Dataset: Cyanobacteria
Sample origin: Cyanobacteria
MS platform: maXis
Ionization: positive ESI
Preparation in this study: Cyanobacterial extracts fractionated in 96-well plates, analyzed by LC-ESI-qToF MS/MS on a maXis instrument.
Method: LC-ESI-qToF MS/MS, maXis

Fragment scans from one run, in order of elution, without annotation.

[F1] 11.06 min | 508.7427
204.9003=7.68%
218.9728=11.40%
226.9976=7.68%
227.0247=8.55%
275.2433=12.06%
279.8660=7.89%
298.7107=11.40%
306.9589=5.48%
308.2182=8.55%
373.2552=7.89%
420.9265=8.55%
439.2428=7.89%
441.2710=8.77%
441.3977=100.00%
442.3919=10.09%
443.4079=9.87%
471.5353=10.31%
475.8979=8.99%
492.6520=8.99%

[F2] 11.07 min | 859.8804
146.1322=1.03%
226.9726=1.52%
243.1191=1.12%
273.1798=1.54%
277.0556=1.06%
285.0772=1.01%
315.1909=3.57%
317.9464=1.08%
400.0544=1.10%
400.4725=1.15%
407.2845=1.15%
413.4777=1.10%
440.3358=1.15%
441.3478=100.00%
441.5143=1.12%
442.1557=1.26%
442.2922=1.08%
442.3515=35.45%
442.4277=1.19%
442.4738=1.06%
443.3560=11.71%
444.9363=1.10%
459.3836=1.08%
488.9341=1.10%
599.3876=1.06%

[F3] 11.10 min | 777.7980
118.1212=42.36%
137.1304=14.76%
158.9665=22.58%
163.1514=15.05%
203.0497=18.95%
207.1369=14.49%
226.9511=90.00%
226.9830=15.05%
262.8338=14.49%
313.2767=18.67%
336.9292=20.33%
338.2745=13.10%
359.7460=14.49%
361.2689=14.21%
361.3181=14.49%
362.9251=36.22%
369.1917=13.38%
415.7809=13.38%
430.9168=22.28%
441.2965=54.88%
442.2917=21.46%
473.8444=13.38%
485.6623=13.38%
497.3119=100.00%
498.3070=33.15%
499.9105=13.10%
520.3810=14.21%
521.3073=64.92%
522.3061=22.01%
566.8757=14.49%
635.8667=13.38%
676.8004=13.10%
701.5233=13.38%
764.0764=15.89%
774.8468=23.41%
775.5693=19.51%

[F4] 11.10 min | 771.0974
106.9500=7.20%
108.8852=6.82%
131.9046=7.38%
158.9627=24.35%
176.9878=7.56%
226.9486=100.00%
228.9573=6.46%
281.0033=7.20%
294.9304=19.92%
309.1599=7.01%
356.2777=8.12%
362.9261=42.80%
375.2200=7.20%
400.3869=7.01%
420.8243=6.64%
430.9087=33.20%
431.9243=9.41%
461.2569=6.46%
498.9006=34.50%
521.3394=7.75%
550.7447=7.20%
556.8240=7.20%
566.4650=6.64%
566.8860=31.37%
570.3796=7.01%
631.4679=9.41%
634.8832=18.08%
702.8367=6.64%
702.9262=7.56%
708.4781=6.09%
727.4946=6.46%
752.7308=8.49%
767.5154=7.01%
767.6030=7.20%
767.7668=8.12%
767.8275=7.20%

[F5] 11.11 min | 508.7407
182.8932=6.32%
226.9481=4.98%
228.9453=5.11%
252.8788=7.00%
254.2765=5.52%
257.0579=5.11%
273.7871=5.38%
276.9477=5.65%
284.2979=5.25%
296.3234=5.25%
306.9033=5.25%
307.9083=5.25%
316.1524=9.69%
316.8003=5.52%
318.7979=6.06%
330.9149=7.27%
408.7770=4.57%
413.6652=5.65%
427.2670=4.85%
430.9200=5.79%
439.1465=6.60%
440.9983=3.63%
441.1557=4.98%
441.2948=100.00%
441.3655=4.98%
442.2988=15.34%
442.3897=4.98%
443.2582=3.77%
443.2978=5.79%
453.7857=4.71%
465.8032=6.46%
471.7892=11.71%
506.5642=4.17%

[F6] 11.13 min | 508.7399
158.9648=9.13%
169.0016=8.04%
226.9505=6.09%
227.9552=9.56%
241.1433=11.52%
252.8725=9.35%
254.2797=10.87%
256.2894=8.04%
306.8949=14.78%
388.8464=8.26%
434.1690=9.78%
439.1477=8.70%
441.2969=100.00%
442.3008=44.34%
443.3362=10.65%
444.3100=8.70%
451.7884=6.52%
453.7900=8.70%
457.8478=7.61%
476.2866=8.70%
481.1682=7.82%
492.5516=7.82%
506.3288=11.08%
506.5206=10.00%
507.1902=7.82%

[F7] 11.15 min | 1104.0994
106.9500=8.59%
226.9504=23.90%
279.2544=8.59%
296.9541=10.90%
323.9463=10.90%
336.9266=10.48%
362.9281=9.64%
387.2077=9.22%
420.8877=9.01%
430.9075=17.61%
431.8994=8.59%
431.9614=8.39%
434.2934=8.39%
441.2975=58.50%
442.3064=20.13%
474.4467=8.81%
492.8379=10.27%
498.9016=13.21%
500.1062=9.01%
524.8215=8.59%
562.7241=9.01%
593.8268=10.90%
629.0744=11.32%
685.4388=100.00%
686.4401=73.78%
687.4350=25.37%
688.4442=10.06%
770.8437=8.39%
838.8288=12.79%
839.4877=8.39%
904.8185=8.81%
995.5979=11.74%
1036.7523=9.85%
1056.2543=8.59%
1063.6930=8.59%
1073.5693=11.95%

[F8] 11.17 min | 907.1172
158.9611=33.76%
226.9488=100.00%
299.0142=8.11%
307.2507=10.76%
362.9233=35.94%
370.2616=8.44%
388.1896=8.28%
430.9103=38.09%
442.2968=10.27%
460.2253=12.08%
492.4117=11.92%
492.5460=11.43%
494.5621=55.13%
498.8954=17.88%
520.2392=8.78%
557.5403=8.61%
566.8881=29.30%
567.8953=16.72%
607.3092=9.77%
634.8757=54.79%
635.8799=13.07%
636.8746=8.61%
637.8881=8.28%
702.8645=39.40%
703.8538=11.92%
704.8696=8.28%
770.8532=72.36%
823.7524=8.61%
837.7838=9.44%
838.8371=15.39%
839.8389=8.28%
860.7762=8.28%
864.3639=9.94%
903.5602=33.76%
904.5655=34.11%
905.5685=20.53%

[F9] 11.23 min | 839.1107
158.9609=18.07%
161.1579=6.52%
216.9124=8.38%
222.9808=11.92%
226.9490=100.00%
227.9145=7.82%
227.9577=8.94%
228.9403=6.70%
362.8790=7.64%
384.3897=9.31%
430.8416=6.52%
430.9102=33.52%
441.2924=7.07%
456.8309=7.26%
495.3509=9.12%
498.8985=8.94%
499.8972=8.38%
564.6951=6.70%
566.8813=36.50%
566.9489=9.12%
567.4694=6.89%
567.8841=11.55%
583.2581=8.56%
634.8659=30.54%
660.7979=6.89%
702.8607=38.18%
703.8538=10.06%
704.8615=6.15%
721.4617=8.75%
726.6993=8.75%
758.7536=7.26%
771.8796=10.06%
773.7220=8.19%
789.5019=7.82%
803.5952=7.26%
837.5413=13.78%

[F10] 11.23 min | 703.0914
51.9015=9.56%
105.9511=7.77%
158.9651=55.96%
198.8947=7.17%
200.9490=7.17%
216.9211=15.93%
224.9377=6.97%
226.9488=77.10%
227.9503=8.37%
252.8766=9.56%
288.0980=6.97%
294.9322=7.17%
298.9716=9.36%
320.8630=10.56%
353.7957=8.56%
362.9220=57.57%
430.9134=100.00%
431.9103=18.13%
432.9225=8.76%
441.2982=8.76%
471.9878=7.37%
498.8968=30.69%
531.4307=8.76%
563.3710=8.37%
566.8283=8.56%
566.8864=33.86%
569.4387=7.57%
570.3984=9.36%
596.8121=9.16%
633.4094=11.95%
634.8796=13.94%
663.4456=11.35%
698.9920=8.17%
700.6160=11.35%
701.4302=7.17%
701.5383=8.56%

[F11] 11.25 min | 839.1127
156.9839=6.93%
158.9619=28.39%
226.9501=100.00%
227.9520=11.45%
286.2032=5.97%
294.9308=13.06%
356.2415=7.74%
362.9270=19.68%
401.1532=6.13%
418.3346=5.97%
430.9160=32.59%
431.9089=6.93%
441.2946=17.10%
442.3114=5.97%
444.8684=7.74%
472.1877=6.77%
498.8938=8.23%
499.9160=6.45%
531.8539=6.29%
555.6796=7.10%
566.8919=30.64%
567.8857=9.84%
568.4761=6.29%
568.8912=8.06%
574.1799=8.23%
583.2447=13.87%
634.8824=15.97%
635.1098=7.10%
636.8816=7.26%
674.4524=6.13%
702.8580=31.93%
757.8453=7.90%
771.9308=7.10%
778.7418=6.29%
835.6000=6.45%
837.5372=8.06%

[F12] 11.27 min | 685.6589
158.9642=47.30%
175.9502=29.69%
196.2041=30.32%
205.1267=30.32%
226.9504=100.00%
226.9785=28.49%
234.1240=26.68%
263.1194=30.92%
265.1409=25.46%
270.7934=27.28%
283.2613=29.69%
302.2158=27.28%
311.9240=31.52%
312.9100=25.46%
362.9286=53.96%
405.8347=26.68%
430.9122=41.84%
442.3042=28.49%
465.5295=28.49%
475.3458=26.06%
498.8989=25.46%
513.9009=27.28%
514.9797=27.28%
520.5864=26.68%
536.7305=33.35%
550.7457=33.95%
569.4208=27.88%
592.8040=40.01%
617.4882=26.68%
636.9972=30.32%
665.5556=39.41%
671.3187=29.09%
682.4509=30.32%
683.5248=68.50%
683.6262=27.28%
683.8660=30.32%

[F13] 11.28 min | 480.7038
130.1200=5.44%
137.1342=8.10%
140.9572=5.98%
162.9368=5.58%
184.2348=5.98%
189.0118=5.44%
226.9455=7.97%
228.2336=5.58%
228.2757=6.24%
242.2852=5.05%
244.7869=5.05%
254.2272=5.44%
256.2599=8.10%
256.3022=5.71%
270.3383=5.05%
274.1806=5.44%
284.2899=6.24%
407.8097=5.31%
438.3773=4.91%
439.2717=4.25%
441.2973=100.00%
442.3021=27.76%
446.2590=5.98%
447.0540=5.18%
459.2043=4.65%
477.5135=4.65%

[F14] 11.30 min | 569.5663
70.0779=10.35%
90.9838=10.59%
158.0249=16.01%
158.9632=66.05%
226.2466=11.34%
226.9504=62.34%
228.9562=13.06%
229.0061=11.09%
252.8698=10.35%
282.3051=16.76%
286.9567=10.59%
294.9378=53.71%
298.9676=10.10%
333.2507=11.34%
346.1200=8.87%
362.9243=100.00%
363.9422=10.84%
420.8116=8.87%
430.9151=34.00%
430.9523=11.82%
431.9138=9.61%
432.0189=9.12%
434.8904=10.84%
443.3148=11.34%
455.3678=12.07%
457.2640=9.12%
470.3409=10.10%
498.9157=8.87%
521.5791=9.12%
521.5883=8.87%
527.3998=11.58%
530.5587=8.87%
533.3216=10.10%
542.7762=9.61%
567.3165=9.85%
567.4569=9.36%

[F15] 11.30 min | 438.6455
116.0532=72.55%
158.9695=62.88%
214.2527=93.51%
242.2764=58.05%
269.2650=66.13%
297.1739=100.00%
315.1553=59.67%
338.3493=62.88%
370.4546=64.50%
371.1729=59.67%
388.8580=85.46%
435.8580=58.05%
436.4857=58.05%

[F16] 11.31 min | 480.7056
184.2206=5.83%
184.8938=5.21%
226.2555=5.46%
226.9488=8.06%
228.2293=5.83%
228.2674=3.47%
229.2410=5.95%
254.2992=6.57%
256.2675=5.95%
256.3122=4.71%
257.2626=4.96%
360.1990=4.84%
416.8810=5.33%
441.2954=100.00%
441.3851=5.83%
442.2954=22.71%
443.2941=3.72%
444.9401=4.71%
478.4906=4.59%

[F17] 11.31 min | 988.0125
158.9646=6.46%
226.9480=13.61%
227.7699=5.31%
294.9548=5.08%
316.1596=6.69%
345.1263=7.27%
347.8938=5.88%
349.1869=5.54%
362.9171=7.04%
371.4090=5.19%
389.8752=4.96%
409.1193=5.08%
423.7891=4.96%
430.9084=11.88%
439.2885=4.96%
441.2957=100.00%
442.3004=34.59%
443.2896=9.92%
457.2529=8.65%
458.2601=8.31%
491.1992=6.81%
494.5594=5.77%
498.5621=4.96%
498.9015=8.42%
569.2903=5.77%
569.3794=48.68%
570.3815=26.64%
570.6349=6.23%
571.3848=8.19%
574.8312=5.19%
576.2063=4.96%
606.2366=5.42%
634.8847=7.04%
808.3284=5.31%
851.7831=5.31%
873.3577=5.08%

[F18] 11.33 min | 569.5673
125.0412=5.25%
158.9614=27.93%
200.9454=7.45%
216.1793=5.67%
226.9493=81.86%
294.9377=32.32%
296.9340=7.77%
362.9239=75.87%
363.9276=5.56%
372.2815=4.62%
390.4404=4.83%
430.9117=100.00%
431.9197=7.03%
457.2547=23.30%
460.3366=4.72%
476.0200=4.72%
487.2583=4.72%
498.9058=6.40%
502.8720=5.67%
527.4078=4.93%
529.4025=4.83%
530.8950=4.62%
533.8705=6.61%
551.8358=4.83%
558.4335=4.93%
566.1876=5.56%
566.5902=7.45%
566.6214=4.83%
566.6850=4.93%
566.8840=6.72%
567.2916=6.20%
567.4311=4.62%
567.5828=6.61%

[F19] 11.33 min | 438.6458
171.9044=83.94%
214.2480=66.06%
221.0109=100.00%
226.2520=69.65%
226.9561=89.29%
242.2834=67.87%
261.8375=64.29%
279.0912=67.87%
315.1498=76.77%
315.2183=78.58%
318.8328=69.65%
321.8678=64.29%
330.8600=91.10%
333.8279=67.87%
360.4060=75.03%
371.1588=57.16%
397.2259=76.77%
406.2011=94.65%
406.7107=100.00%
422.2409=71.42%

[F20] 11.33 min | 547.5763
106.0798=5.66%
113.1278=13.29%
121.8943=7.64%
137.1287=8.20%
176.1498=6.79%
188.9833=7.07%
190.9968=5.09%
193.0109=33.11%
194.0163=9.90%
211.0221=5.52%
226.9489=6.22%
252.2683=5.66%
255.0259=5.80%
261.9277=5.66%
298.3478=6.37%
305.1359=100.00%
305.7672=6.65%
306.1399=21.22%
307.1354=8.34%
320.8546=4.95%
323.1467=33.37%
324.1526=21.50%
362.8358=6.22%
376.9482=6.93%
440.9786=5.52%
452.7163=5.09%
509.5351=5.66%
544.5436=5.80%
545.3759=28.56%
545.5803=6.08%

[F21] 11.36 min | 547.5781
75.0306=4.46%
113.1299=4.68%
192.9796=5.23%
193.0113=56.10%
194.0127=10.02%
211.0163=7.41%
240.9610=4.79%
261.0169=4.46%
305.1369=100.00%
306.1378=23.54%
307.1434=12.31%
323.1472=18.63%
324.1445=17.86%
326.3969=4.57%
344.1316=3.81%
346.9841=4.90%
347.1658=4.79%
352.7991=3.81%
353.2142=3.92%
388.8571=4.36%
435.2694=3.27%
436.2726=4.90%
465.1745=3.92%
481.4545=3.92%
501.2264=3.92%
545.3641=12.42%

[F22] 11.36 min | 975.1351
158.9642=7.32%
211.0654=8.71%
226.9487=100.00%
237.1453=9.06%
294.9334=12.55%
307.1957=7.14%
326.9149=7.32%
362.9246=70.21%
363.9322=7.32%
375.2267=7.84%
391.2745=8.54%
430.9125=33.79%
431.9085=11.50%
435.3793=8.54%
439.1373=8.54%
441.2936=14.98%
477.3017=7.84%
494.5739=7.32%
495.5525=7.14%
498.8986=15.67%
507.1208=7.49%
557.3757=7.32%
559.4686=7.14%
560.3398=8.01%
569.3687=18.30%
610.8405=7.84%
702.8647=10.11%
737.1797=8.71%
770.8522=16.72%
823.9851=7.14%
838.8362=22.47%
842.8054=7.67%
906.8187=10.63%
915.4343=7.14%
921.4175=8.01%
927.5416=8.36%

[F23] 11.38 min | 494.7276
158.9606=10.17%
226.9480=100.00%
294.9342=6.51%
326.8700=2.54%
362.9233=19.74%
402.3747=2.46%
430.9115=6.46%
440.4807=2.50%
447.7787=3.06%
453.7843=3.10%
471.7916=4.78%
476.5664=2.46%
492.5512=13.36%
492.9898=2.54%

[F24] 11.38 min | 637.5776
158.9625=6.16%
214.9925=3.53%
226.9479=32.30%
226.9947=2.96%
227.9459=3.94%
283.3093=2.96%
294.9334=2.96%
311.2872=3.78%
328.1246=2.88%
362.9224=32.20%
364.9149=3.53%
430.9121=13.39%
457.2587=3.86%
458.2651=6.08%
480.3888=3.62%
490.2538=3.62%
491.5238=3.45%
498.8902=3.29%
512.7965=3.62%
536.5648=2.88%
568.0256=2.96%
568.7753=3.04%
568.8375=2.88%
569.3773=100.00%
569.5350=3.29%
570.3786=38.79%
571.3892=8.38%
572.3789=3.37%
579.5867=4.11%
588.3720=2.88%
612.5279=2.88%
634.2324=4.52%
634.4596=4.27%
634.8620=3.20%
635.4022=2.96%
635.5112=7.40%

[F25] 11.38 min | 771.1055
131.1654=4.07%
134.9996=4.45%
145.0232=4.26%
156.9852=4.74%
158.9611=24.90%
159.9641=4.45%
195.0034=3.69%
221.1141=5.30%
226.9483=100.00%
227.9552=6.16%
229.1437=4.45%
242.9295=4.45%
258.2809=4.54%
294.9391=4.26%
313.2843=4.17%
336.9290=3.98%
362.9225=9.38%
365.9277=3.79%
416.2254=4.74%
430.9104=17.04%
431.9288=5.21%
498.8970=17.61%
499.8905=4.35%
515.3461=4.54%
516.2637=3.69%
566.8817=11.55%
569.3881=9.94%
603.6888=4.64%
606.3911=4.26%
634.8734=12.21%
635.9006=3.88%
636.8716=4.83%
654.8064=3.79%
659.4133=5.11%
702.8612=4.83%
768.7485=4.74%

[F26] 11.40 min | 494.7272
90.9796=4.82%
157.0005=5.02%
158.9626=12.45%
222.9350=5.22%
225.1843=6.12%
226.9500=100.00%
238.1760=5.12%
242.2848=7.93%
270.3156=10.74%
273.9084=4.72%
282.1482=5.52%
293.9777=4.82%
294.9385=9.04%
299.8861=6.33%
309.9819=7.03%
318.7933=4.72%
342.9950=5.02%
362.7823=4.92%
362.9239=30.93%
363.7838=7.13%
403.1857=4.72%
408.7777=7.23%
422.3303=4.72%
424.9643=5.42%
430.9111=8.34%
453.7773=7.73%
455.3153=9.94%
457.3383=7.73%
471.7918=6.73%
476.9969=5.52%
478.5325=4.62%
482.8874=5.02%
489.8016=5.02%
492.4952=5.12%
492.5500=13.85%

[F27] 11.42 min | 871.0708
123.1255=8.07%
152.0204=7.51%
158.9598=19.70%
198.9835=8.44%
201.1765=7.69%
226.9493=100.00%
294.9405=8.82%
326.2627=7.32%
326.8777=19.70%
326.9325=11.44%
329.2361=8.44%
352.8511=9.00%
362.9181=13.32%
363.9584=8.26%
420.8224=11.82%
420.8755=11.82%
430.9086=30.20%
434.8931=8.26%
498.8953=14.07%
557.7887=8.63%
566.8918=25.32%
568.4434=8.63%
569.3787=18.01%
590.9692=9.94%
592.2549=8.82%
593.2771=9.19%
594.2728=7.88%
662.3710=8.44%
662.7911=8.44%
678.5005=8.82%
702.8573=11.07%
738.3521=7.69%
766.1410=7.88%
792.2906=7.69%
868.0222=9.19%
869.5603=8.07%

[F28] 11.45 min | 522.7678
186.8798=27.16%
193.0903=35.79%
214.1533=27.16%
226.9712=33.34%
229.2346=25.92%
252.8757=28.39%
253.8673=30.24%
270.3168=28.39%
283.2596=25.92%
317.8210=32.10%
318.8685=27.76%
321.8716=25.92%
324.0032=27.16%
330.8451=40.11%
340.1633=25.92%
358.7532=29.63%
388.8484=100.00%
440.3897=27.16%
441.2945=77.79%
442.3074=45.05%
443.2973=38.89%
446.3910=27.16%
455.3214=29.00%
456.8618=41.34%
456.9685=27.16%
463.8794=25.92%
488.3355=30.24%
489.3123=34.55%
519.3348=27.76%
519.7618=35.18%
520.3143=46.90%
520.4653=29.63%
520.5062=56.79%
520.5367=37.66%
520.5803=58.66%
521.0830=43.21%

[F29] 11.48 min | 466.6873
149.0197=71.67%
199.2141=88.69%
214.2589=90.52%
226.9445=62.27%
240.2650=71.67%
242.2864=69.80%
275.1608=75.46%
305.1830=66.02%
348.1717=83.03%
354.9747=75.46%
388.8574=100.00%
421.1376=66.02%
425.0513=69.80%
426.0736=96.18%
460.0167=86.77%
463.7808=73.59%
464.5217=86.77%
464.8830=71.67%

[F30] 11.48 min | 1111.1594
158.9617=7.50%
216.9174=7.18%
226.9490=44.70%
294.9336=10.11%
362.9239=24.63%
364.9364=8.97%
379.9218=6.85%
430.9143=22.68%
431.9149=8.15%
457.2456=11.25%
465.2135=7.50%
498.8954=9.79%
499.9221=7.01%
506.2297=8.48%
557.7709=6.04%
559.4973=6.20%
566.8870=25.12%
568.0364=6.36%
569.3784=100.00%
570.3829=26.76%
572.3135=6.52%
702.8815=6.36%
838.8406=15.66%
839.4948=9.63%
839.8869=7.67%
841.3584=6.69%
874.8685=6.04%
906.8428=6.52%
938.7045=6.04%
972.3867=6.52%
974.8165=6.20%
986.6759=7.34%
1008.7762=7.18%
1042.8445=6.85%
1070.3762=6.20%
1074.8542=6.36%

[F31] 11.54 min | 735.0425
107.9451=7.07%
158.9610=21.74%
200.9566=7.61%
226.9504=100.00%
284.9099=6.52%
294.9359=16.31%
331.0140=6.70%
362.9260=21.19%
371.1550=7.07%
372.7825=6.52%
408.2694=11.60%
430.9123=59.23%
441.2837=7.24%
444.5382=6.70%
447.8973=9.60%
450.5168=6.52%
457.2544=6.34%
488.8278=6.52%
495.5481=7.61%
495.9469=7.61%
498.9033=16.48%
530.8458=8.15%
532.7598=6.52%
554.8319=6.70%
566.8798=9.78%
569.3781=9.60%
570.3872=6.16%
594.8177=6.52%
600.8714=7.43%
634.8751=7.79%
666.4663=6.16%
667.0617=7.43%
668.9650=6.34%
702.8586=11.23%
703.9041=7.07%
733.0463=6.88%

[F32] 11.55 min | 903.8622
58.0754=8.68%
158.9605=18.58%
226.9492=100.00%
231.1672=7.81%
269.0196=10.77%
362.9245=14.23%
368.3959=8.33%
380.9233=9.55%
417.0713=7.64%
430.9157=26.05%
431.9230=7.81%
460.2232=20.84%
498.9044=10.42%
499.2058=10.07%
519.2346=12.84%
520.2447=11.11%
521.2516=11.63%
531.1810=10.24%
547.2594=7.46%
548.2745=8.16%
566.8753=14.93%
570.3773=9.20%
575.2618=10.94%
607.2783=14.23%
634.8732=42.02%
647.4794=8.51%
661.3092=11.11%
662.2974=8.51%
702.8677=19.62%
703.8517=13.02%
767.5477=7.64%
770.8489=25.68%
786.2756=8.33%
838.8511=9.55%
841.3929=7.64%
901.5297=7.64%

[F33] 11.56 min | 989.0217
106.9528=5.51%
226.9490=18.14%
276.8615=5.51%
294.9349=4.66%
310.9152=6.62%
311.0029=4.90%
311.9232=4.66%
362.9080=4.66%
362.9345=5.02%
376.9483=4.78%
388.8613=5.64%
397.2221=5.27%
430.9064=6.86%
438.5078=8.33%
439.5005=6.49%
441.2964=100.00%
441.8862=4.66%
442.2971=22.18%
443.2970=10.78%
465.2177=6.25%
490.8941=5.39%
498.8983=5.51%
503.2472=6.74%
556.8098=6.74%
569.3806=31.13%
570.3812=14.22%
573.5092=5.02%
711.3935=4.78%
787.8445=6.01%
838.8618=4.78%
856.8660=5.39%
917.0855=4.78%
918.7860=5.02%
923.2556=5.76%
957.8012=5.64%
987.5012=4.78%

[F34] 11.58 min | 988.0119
158.9588=6.45%
193.0717=6.45%
226.9498=38.72%
243.9370=7.10%
244.9275=8.06%
316.1567=7.42%
327.0531=6.45%
346.1335=7.10%
347.6830=6.45%
362.9207=10.00%
395.3654=6.93%
430.9135=17.26%
438.5046=11.13%
441.2978=100.00%
442.3022=30.15%
443.3164=7.10%
458.2571=7.58%
522.2714=6.61%
569.3776=32.25%
570.3865=16.93%
572.5442=6.77%
607.2723=7.90%
624.2551=16.30%
624.8404=7.10%
632.4680=6.77%
657.5072=7.26%
692.8306=6.61%
713.6088=6.77%
725.1872=7.58%
743.8174=7.58%
806.8199=6.77%
855.8226=10.32%
855.9256=8.39%
922.7935=7.90%
946.7864=6.77%
959.9248=7.26%

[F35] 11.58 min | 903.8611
95.0220=7.86%
158.9623=25.98%
174.1067=8.89%
216.9124=8.37%
226.9508=100.00%
228.9587=7.35%
254.0363=8.20%
294.9436=8.03%
353.1035=8.37%
362.9220=28.03%
383.9411=11.45%
388.8607=8.89%
460.2233=11.45%
476.2434=8.03%
480.5326=8.03%
488.8749=8.54%
494.2707=8.20%
498.9126=9.40%
508.3249=7.35%
512.3579=7.35%
520.2394=13.33%
530.8436=9.06%
566.8862=32.64%
569.4018=8.37%
575.2611=17.94%
591.2754=8.54%
606.2886=12.48%
607.2952=9.74%
627.2882=8.54%
634.8764=22.05%
645.4830=7.86%
661.3008=10.42%
702.8615=28.37%
770.8527=22.73%
839.5047=7.69%
901.7841=8.03%

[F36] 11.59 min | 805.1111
146.1165=42.58%
147.1191=6.84%
158.9633=9.52%
216.9153=7.34%
226.9507=100.00%
226.9840=10.69%
238.1773=8.35%
263.1216=8.18%
294.9398=11.02%
300.8224=6.84%
336.2446=7.85%
336.9246=7.68%
363.9224=7.85%
372.1734=9.52%
379.0508=8.01%
385.2838=7.34%
406.9492=7.18%
430.9135=27.54%
431.9246=7.34%
468.1044=9.01%
498.9102=17.70%
505.1663=7.01%
506.2315=7.01%
566.3226=8.68%
566.8868=15.03%
569.3823=9.01%
572.3775=7.34%
584.8390=7.68%
617.0468=6.51%
634.8817=14.36%
719.5064=6.51%
728.9384=9.18%
736.8426=7.34%
764.7410=7.01%
770.8616=7.51%
803.5783=14.36%

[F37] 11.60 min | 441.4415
107.9640=3.45%
158.9646=2.91%
163.0913=4.75%
169.8963=4.06%
215.2562=2.84%
226.9544=3.53%
239.7923=3.07%
240.9278=3.76%
247.9475=4.22%
282.2898=2.99%
287.3178=2.84%
294.1933=3.22%
298.3178=3.37%
301.8309=3.30%
306.8898=3.22%
315.1516=4.52%
329.6674=3.07%
334.0180=4.91%
342.3591=2.99%
358.3885=2.99%
371.9734=3.45%
373.1743=5.60%
395.8796=3.76%
399.2766=3.37%
400.8689=2.91%
436.7023=2.91%
438.3267=3.99%
438.5023=100.00%
439.2399=2.99%
439.4099=2.99%
439.5056=76.36%

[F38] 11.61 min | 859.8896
158.9605=27.20%
198.1010=10.92%
205.9735=10.28%
218.9129=8.35%
226.9503=36.40%
239.9248=9.42%
242.9369=7.92%
243.9399=16.49%
256.9596=8.78%
294.9448=8.56%
315.1521=9.21%
316.1634=9.42%
316.2307=8.56%
320.8579=8.56%
346.8740=9.64%
352.3929=9.21%
367.2136=8.14%
371.1677=18.63%
388.8459=9.00%
421.3184=7.92%
430.9113=8.14%
437.2390=9.21%
438.5049=13.06%
441.2140=9.85%
441.2985=100.00%
442.2987=23.77%
442.3434=20.98%
444.3005=9.64%
502.8646=8.78%
541.8173=8.35%
568.8540=13.92%
632.7376=9.00%
716.8068=8.14%
725.4758=9.64%
840.6678=9.42%
846.9927=8.56%

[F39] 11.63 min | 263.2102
122.0549=7.36%
129.9831=6.47%
138.0276=6.47%
159.0722=9.52%
165.9039=9.52%
174.2112=6.47%
180.9850=9.16%
188.0380=7.00%
190.9778=9.69%
191.1593=6.64%
220.1069=7.54%
220.1391=7.90%
221.7455=8.08%
239.8443=5.21%
261.0332=6.29%
261.1287=100.00%

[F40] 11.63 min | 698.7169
139.0724=7.71%
158.9619=23.30%
159.9671=7.15%
221.1147=8.26%
226.9515=100.00%
227.0583=9.36%
227.9498=20.54%
294.0289=8.62%
313.2957=7.34%
339.1914=13.94%
339.2757=7.71%
353.8882=7.71%
362.9233=26.25%
419.1347=7.15%
430.9098=53.03%
431.1212=8.26%
446.4122=9.72%
447.9147=8.26%
459.8163=8.07%
494.5833=8.07%
498.9005=11.93%
499.9089=8.07%
504.8784=7.34%
510.8077=8.62%
557.8651=8.07%
559.8553=8.07%
563.1708=7.71%
566.8893=53.96%
570.6485=9.54%
580.7771=7.53%
616.8521=8.81%
634.8678=9.91%
693.4885=9.54%
694.8414=7.15%
695.5153=7.15%
696.5893=7.89%
